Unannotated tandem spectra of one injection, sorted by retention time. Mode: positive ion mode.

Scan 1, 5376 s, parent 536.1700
{299.062 / 1.000; 476.870 / 0.977; 415.036 / 0.527; 281.051 / 0.513; 417.857 / 0.452; 149.045 / 0.381; 320.919 / 0.151; 359.028 / 0.148; 167.055 / 0.145; 451.862 / 0.125; 344.976 / 0.125; 223.063 / 0.101; 476.757 / 0.096; 221.084 / 0.096}

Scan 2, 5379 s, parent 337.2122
{279.010 / 1.000; 277.280 / 0.992; 320.322 / 0.865; 253.230 / 0.583; 280.245 / 0.530; 295.277 / 0.494; 255.151 / 0.400; 235.192 / 0.313; 197.154 / 0.304; 293.234 / 0.273; 269.991 / 0.201; 271.338 / 0.182; 259.260 / 0.179; 267.269 / 0.170}

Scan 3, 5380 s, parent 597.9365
{581.639 / 1.000; 580.743 / 0.938; 513.306 / 0.767; 537.255 / 0.572; 538.302 / 0.500; 579.652 / 0.414; 540.503 / 0.408; 561.904 / 0.290; 539.360 / 0.235; 521.833 / 0.196; 542.526 / 0.149; 409.295 / 0.142; 494.275 / 0.128; 567.616 / 0.128}

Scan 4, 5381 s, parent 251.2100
{233.269 / 1.000; 194.209 / 0.763; 179.189 / 0.619; 234.267 / 0.584; 191.233 / 0.374; 139.163 / 0.275; 193.175 / 0.240; 192.192 / 0.142; 138.163 / 0.135; 209.238 / 0.133; 178.186 / 0.112; 181.205 / 0.108; 215.155 / 0.101; 194.985 / 0.097}

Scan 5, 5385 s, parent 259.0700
{241.250 / 1.000; 185.161 / 0.955; 229.250 / 0.449; 242.302 / 0.232; 203.228 / 0.164; 129.127 / 0.138; 162.948 / 0.124; 124.157 / 0.076; 179.927 / 0.059; 160.097 / 0.053; 132.916 / 0.027; 218.255 / 0.025; 192.208 / 0.024; 185.922 / 0.023}

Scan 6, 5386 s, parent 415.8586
{397.472 / 1.000; 357.267 / 0.964; 398.419 / 0.882; 399.451 / 0.391; 355.359 / 0.352; 331.232 / 0.249; 356.342 / 0.235; 358.238 / 0.234; 373.363 / 0.200; 327.306 / 0.196; 371.323 / 0.166; 369.429 / 0.164; 328.246 / 0.162; 381.455 / 0.130}

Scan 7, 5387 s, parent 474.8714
{300.909 / 1.000; 288.907 / 0.740; 289.085 / 0.662; 306.921 / 0.558; 357.149 / 0.512; 95.086 / 0.479; 422.257 / 0.469; 259.063 / 0.422; 164.921 / 0.411; 184.984 / 0.408; 418.223 / 0.403; 415.864 / 0.402; 167.076 / 0.386; 123.117 / 0.380}

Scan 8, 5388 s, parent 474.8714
{457.526 / 1.000; 418.444 / 0.377; 456.516 / 0.375; 415.452 / 0.270; 390.429 / 0.205; 458.475 / 0.176; 439.512 / 0.128; 414.489 / 0.123; 387.083 / 0.116; 417.388 / 0.097; 253.987 / 0.078; 416.419 / 0.073; 411.436 / 0.071; 430.063 / 0.067}

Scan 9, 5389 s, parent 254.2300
{138.172 / 1.000; 181.221 / 0.846; 182.208 / 0.659; 139.141 / 0.655; 178.205 / 0.500; 179.177 / 0.439; 212.254 / 0.235; 140.166 / 0.224; 155.204 / 0.187; 182.885 / 0.095; 193.240 / 0.090; 238.161 / 0.080; 169.209 / 0.060; 198.190 / 0.047}

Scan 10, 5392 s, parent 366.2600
{154.120 / 1.000; 268.301 / 0.326; 123.116 / 0.249; 348.222 / 0.229; 107.967 / 0.212; 144.111 / 0.210; 337.835 / 0.196; 282.982 / 0.191; 134.851 / 0.190; 137.132 / 0.184}

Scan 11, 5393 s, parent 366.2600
{348.329 / 1.000; 349.350 / 0.583; 306.279 / 0.335; 309.261 / 0.311; 330.330 / 0.263; 324.359 / 0.200; 282.127 / 0.146; 281.118 / 0.143; 338.412 / 0.114; 235.261 / 0.109; 191.223 / 0.086; 254.279 / 0.085; 307.319 / 0.082; 233.194 / 0.074}

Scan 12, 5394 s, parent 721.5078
{703.870 / 1.000; 595.494 / 0.669; 704.882 / 0.581; 662.977 / 0.390; 702.922 / 0.333; 580.779 / 0.321; 636.347 / 0.306; 623.811 / 0.298; 661.749 / 0.263; 425.430 / 0.253; 637.223 / 0.213; 660.899 / 0.191; 465.512 / 0.190; 663.841 / 0.183}

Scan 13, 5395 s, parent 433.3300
{321.023 / 1.000; 323.053 / 0.822; 415.454 / 0.642; 289.201 / 0.532; 416.400 / 0.430; 275.270 / 0.307; 141.150 / 0.226; 373.229 / 0.180; 397.317 / 0.160; 211.005 / 0.155; 209.072 / 0.150; 293.338 / 0.141; 322.100 / 0.124; 319.134 / 0.124}

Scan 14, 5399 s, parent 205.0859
{149.102 / 1.000; 163.142 / 0.938; 188.239 / 0.228; 146.157 / 0.136; 146.971 / 0.106; 160.202 / 0.093; 189.182 / 0.091; 125.161 / 0.084; 97.105 / 0.048; 161.080 / 0.035; 150.930 / 0.035; 57.081 / 0.029; 101.984 / 0.023; 171.083 / 0.020}

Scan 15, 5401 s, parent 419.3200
{275.133 / 1.000; 127.099 / 0.442; 401.477 / 0.302; 293.230 / 0.260; 359.303 / 0.118; 149.028 / 0.113; 402.468 / 0.087; 361.227 / 0.062; 335.251 / 0.042; 360.242 / 0.036; 334.232 / 0.028; 362.270 / 0.026; 276.039 / 0.025; 261.236 / 0.023}

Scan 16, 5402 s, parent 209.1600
{191.075 / 1.000; 149.102 / 0.663; 167.049 / 0.328; 152.106 / 0.234; 181.233 / 0.076; 124.119 / 0.021}

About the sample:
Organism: Homo sapiens
Mass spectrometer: LTQ Orbitrap Velos
Time: 0 h
Material: primary human airway epithelial cells
Method: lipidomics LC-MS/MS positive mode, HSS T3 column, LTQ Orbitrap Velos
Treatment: icMERS-CoV infection
Title: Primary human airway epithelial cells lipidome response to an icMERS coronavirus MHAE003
